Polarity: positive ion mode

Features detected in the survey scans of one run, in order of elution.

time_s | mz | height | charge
1057 | 552.544 | 3.7e1 | -
1057 | 469.926 | 3.3e1 | -
1057 | 102.089 | 1.3e1 | -
1057 | 582.596 | 3.2e1 | -
1057 | 539.546 | 1.8e1 | -
1057 | 902.703 | 1.0e1 | -
1058 | 550.539 | 3.1e1 | -
1058 | 593.584 | 2.6e1 | -
1058 | 401.941 | 2.5e1 | -
1058 | 530.845 | 1.7e1 | -
1058 | 974.826 | 1.6e1 | -
1058 | 906.841 | 2.0e1 | -
1058 | 615.550 | 1.9e1 | -
1058 | 524.853 | 1.4e1 | -
1058 | 232.014 | 1.4e1 | -
1058 | 545.489 | 1.0e1 | -
1059 | 574.542 | 2.3e1 | -
1060 | 664.668 | 3.1e1 | -
1060 | 676.674 | 3.1e1 | -
1060 | 129.989 | 2.6e1 | -
1060 | 581.583 | 2.3e1 | -
1060 | 537.916 | 2.1e1 | -
1060 | 546.500 | 1.6e1 | -
1060 | 677.676 | 2.2e1 | -
1060 | 530.470 | 1.1e1 | -
1061 | 670.624 | 1.5e1 | -
1061 | 446.906 | 1.0e1 | -
1061 | 722.633 | 7.4e0 | -
1061 | 550.529 | 3.6e1 | -
1061 | 524.525 | 3.2e1 | -
1061 | 675.658 | 1.7e1 | -
1061 | 712.669 | 1.6e1 | -
1061 | 559.489 | 1.6e1 | -
1061 | 486.506 | 9.6e0 | -
1062 | 609.470 | 3.6e1 | -
1062 | 614.567 | 2.3e1 | -
1062 | 537.525 | 2.0e1 | -
1062 | 633.613 | 1.9e1 | -
1062 | 611.506 | 1.8e1 | -
1062 | 619.459 | 1.5e1 | -
